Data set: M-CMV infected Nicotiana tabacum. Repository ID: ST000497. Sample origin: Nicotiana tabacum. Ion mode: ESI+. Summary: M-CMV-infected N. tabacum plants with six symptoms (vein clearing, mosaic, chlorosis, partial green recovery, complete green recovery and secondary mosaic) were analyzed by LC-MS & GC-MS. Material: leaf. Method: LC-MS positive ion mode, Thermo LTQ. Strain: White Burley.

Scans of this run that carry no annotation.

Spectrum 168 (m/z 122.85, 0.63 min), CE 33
m/e|RelativeIntensity
122.86|100

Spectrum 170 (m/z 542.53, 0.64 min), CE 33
m/e|RelativeIntensity
458.62|100
290.82|18
374.78|7

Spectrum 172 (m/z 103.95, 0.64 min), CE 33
m/e|RelativeIntensity
103.90|100

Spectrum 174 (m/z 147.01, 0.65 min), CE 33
m/e|RelativeIntensity
129.93|100

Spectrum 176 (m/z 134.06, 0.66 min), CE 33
m/e|RelativeIntensity
115.79|100
87.91|27
86.92|12
134.06|4

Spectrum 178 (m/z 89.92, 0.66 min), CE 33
m/e|RelativeIntensity
89.91|100
60.86|2

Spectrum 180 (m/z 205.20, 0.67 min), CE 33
m/e|RelativeIntensity
187.12|100
170.03|39
186.13|10
169.30|7
187.95|4

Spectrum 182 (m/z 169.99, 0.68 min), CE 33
m/e|RelativeIntensity
151.98|100
77.93|24
150.91|15
73.84|9
101.94|9
88.90|8
141.11|8
133.01|5
134.09|5
142.00|4
170.13|4
122.96|4
152.95|3
124.05|3

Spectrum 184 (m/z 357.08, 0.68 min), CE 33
m/e|RelativeIntensity
339.24|100
338.40|34
170.03|5

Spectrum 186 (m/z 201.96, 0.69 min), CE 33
m/e|RelativeIntensity
183.06|100
184.04|46
185.05|35
173.03|27
156.05|21
159.20|16
174.06|16
169.07|12
175.05|11
170.10|11
128.98|10
130.06|10
155.07|10
145.02|9

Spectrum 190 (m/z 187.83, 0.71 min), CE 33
m/e|RelativeIntensity
169.90|100
168.96|90
155.03|58
171.04|31
152.05|17
141.06|9
87.94|8
127.16|8
173.04|7
159.20|6
142.11|6
151.06|4
156.01|4
142.98|4

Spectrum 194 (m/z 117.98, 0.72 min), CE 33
m/e|RelativeIntensity
117.91|100
99.96|37
86.81|12
100.93|3
98.93|1

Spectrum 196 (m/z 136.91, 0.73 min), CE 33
m/e|RelativeIntensity
118.95|100
90.89|37
108.81|17
136.98|6
80.90|4

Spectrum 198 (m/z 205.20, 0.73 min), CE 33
m/e|RelativeIntensity
187.06|100
170.01|33
186.02|13
169.13|6
188.07|4

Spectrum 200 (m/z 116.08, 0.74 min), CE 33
m/e|RelativeIntensity
115.93|100
69.90|40
83.84|1
97.01|1

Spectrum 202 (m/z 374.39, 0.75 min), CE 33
m/e|RelativeIntensity
339.18|100
338.10|25
170.08|8
357.09|6
356.19|3

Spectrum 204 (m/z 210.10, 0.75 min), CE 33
m/e|RelativeIntensity
193.01|100

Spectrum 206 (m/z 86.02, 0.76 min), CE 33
m/e|RelativeIntensity
85.90|100
84.92|2

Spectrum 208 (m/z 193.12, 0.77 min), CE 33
m/e|RelativeIntensity
146.97|100
156.79|82
174.97|13
164.83|10
174.25|7
139.07|4
128.94|4

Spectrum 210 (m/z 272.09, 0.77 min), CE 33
m/e|RelativeIntensity
255.00|100

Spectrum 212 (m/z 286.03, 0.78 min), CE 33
m/e|RelativeIntensity
123.99|100
251.00|3

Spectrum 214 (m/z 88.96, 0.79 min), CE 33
m/e|RelativeIntensity
88.84|100
60.81|18

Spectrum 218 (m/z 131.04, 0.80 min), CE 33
m/e|RelativeIntensity
113.92|100
131.06|18
112.96|4

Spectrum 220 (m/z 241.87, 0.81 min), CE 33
m/e|RelativeIntensity
223.99|100
224.96|34
188.94|19
206.80|17

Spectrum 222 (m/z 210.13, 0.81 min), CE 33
m/e|RelativeIntensity
193.01|100
133.86|3
190.92|3

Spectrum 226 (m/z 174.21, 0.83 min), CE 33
m/e|RelativeIntensity
127.88|100
128.93|25
83.94|22
112.01|21
157.04|12
69.95|10
174.12|5
155.99|4
84.96|3
154.93|2

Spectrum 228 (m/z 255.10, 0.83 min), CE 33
m/e|RelativeIntensity
122.87|100

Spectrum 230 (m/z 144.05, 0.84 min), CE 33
m/e|RelativeIntensity
83.91|100
143.98|33
84.97|2

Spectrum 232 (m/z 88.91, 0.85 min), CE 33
m/e|RelativeIntensity
88.92|100
60.94|10

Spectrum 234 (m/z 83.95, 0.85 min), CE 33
m/e|RelativeIntensity
83.85|100

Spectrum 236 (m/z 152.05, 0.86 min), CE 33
m/e|RelativeIntensity
134.99|100
122.97|31
134.08|8
132.98|7
123.99|5
151.90|4

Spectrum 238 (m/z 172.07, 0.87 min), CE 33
m/e|RelativeIntensity
83.92|100
127.95|6
125.90|5

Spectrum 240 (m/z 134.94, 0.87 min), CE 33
m/e|RelativeIntensity
88.85|100
106.61|39
135.12|18
116.88|13
115.80|9
87.89|4

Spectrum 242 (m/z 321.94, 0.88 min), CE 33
m/e|RelativeIntensity
277.97|100

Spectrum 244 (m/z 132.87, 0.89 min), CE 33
m/e|RelativeIntensity
132.98|100
113.90|75
100.90|53
72.88|31
85.88|20
86.93|15
114.87|14
105.08|6
73.94|3
130.11|3
103.97|3
74.93|2
89.92|2
88.89|2

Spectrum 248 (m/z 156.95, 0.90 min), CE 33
m/e|RelativeIntensity
138.97|100
138.15|13
129.01|12
156.96|9
142.03|8
82.94|7
111.07|7
127.92|6
110.03|6
121.02|6
96.97|6
124.85|5
114.11|4
83.87|3

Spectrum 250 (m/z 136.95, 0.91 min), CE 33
m/e|RelativeIntensity
135.98|100
136.95|9

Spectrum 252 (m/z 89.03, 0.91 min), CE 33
m/e|RelativeIntensity
88.80|100
60.86|19
70.81|1

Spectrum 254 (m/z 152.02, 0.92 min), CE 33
m/e|RelativeIntensity
135.07|100
122.94|58
152.09|30
134.23|25
132.95|7
123.96|7
89.05|4
109.20|3
106.88|3
104.96|2

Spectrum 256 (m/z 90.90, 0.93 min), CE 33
m/e|RelativeIntensity
90.83|100
61.79|9
60.81|6
72.92|4

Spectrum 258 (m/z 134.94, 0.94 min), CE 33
m/e|RelativeIntensity
88.84|100
135.06|50
106.66|38
116.90|13
115.90|11
101.95|6
87.80|6
73.87|3
72.90|2

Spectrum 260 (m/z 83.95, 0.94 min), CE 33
m/e|RelativeIntensity
83.87|100

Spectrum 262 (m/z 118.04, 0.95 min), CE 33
m/e|RelativeIntensity
71.89|100
117.86|35

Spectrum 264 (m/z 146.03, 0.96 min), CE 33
m/e|RelativeIntensity
146.03|100
127.95|76
86.91|61
103.81|46
128.96|38
127.16|24
85.90|15
59.96|7
98.98|3
99.85|2
117.02|2

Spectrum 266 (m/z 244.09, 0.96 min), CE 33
m/e|RelativeIntensity
111.86|100

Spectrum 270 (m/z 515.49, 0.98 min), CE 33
m/e|RelativeIntensity
341.38|100
458.33|31
469.38|22
432.24|22
497.33|22
342.42|17
284.26|13
472.29|7
459.34|7
297.17|7
258.15|7
498.34|6
470.28|6
298.16|4

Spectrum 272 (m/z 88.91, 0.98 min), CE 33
m/e|RelativeIntensity
88.88|100
60.78|15

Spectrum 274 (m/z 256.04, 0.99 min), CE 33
m/e|RelativeIntensity
123.88|100

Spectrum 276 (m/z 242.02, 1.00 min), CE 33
m/e|RelativeIntensity
225.00|100

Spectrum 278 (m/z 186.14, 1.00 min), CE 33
m/e|RelativeIntensity
83.89|100
142.04|46
168.09|10
169.09|8
167.12|6
109.94|3

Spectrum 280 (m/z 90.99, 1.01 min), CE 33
m/e|RelativeIntensity
90.84|100
72.74|10
61.88|7
60.86|6
73.86|3

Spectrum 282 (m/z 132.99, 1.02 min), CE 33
m/e|RelativeIntensity
100.88|100
72.95|55
86.89|24
133.00|13
113.85|12
114.88|12
85.83|5
103.87|2

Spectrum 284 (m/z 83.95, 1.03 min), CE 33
m/e|RelativeIntensity
83.80|100
83.02|3

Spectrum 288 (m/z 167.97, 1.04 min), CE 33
m/e|RelativeIntensity
150.03|100

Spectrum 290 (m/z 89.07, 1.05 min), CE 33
m/e|RelativeIntensity
88.84|100
60.82|18

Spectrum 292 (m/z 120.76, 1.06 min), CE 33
m/e|RelativeIntensity
120.98|100
92.95|18
60.90|16
102.81|16
101.95|14
74.00|5
72.11|3
103.91|2
75.97|2
100.91|2
76.82|2
105.94|1
64.84|1
72.94|1

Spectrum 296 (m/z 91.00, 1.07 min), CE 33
m/e|RelativeIntensity
90.89|100
72.79|9
61.86|7
60.77|6
62.92|1

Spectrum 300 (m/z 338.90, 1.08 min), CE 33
m/e|RelativeIntensity
169.90|100
123.96|6
153.09|5

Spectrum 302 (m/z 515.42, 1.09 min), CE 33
m/e|RelativeIntensity
458.30|100
341.30|67
432.28|51
472.39|30
459.31|22
497.42|20
469.38|15
284.10|14
342.29|13
433.26|12
295.22|11
473.42|8
484.25|7
258.08|7

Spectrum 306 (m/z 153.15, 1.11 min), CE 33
m/e|RelativeIntensity
135.97|100
106.95|32
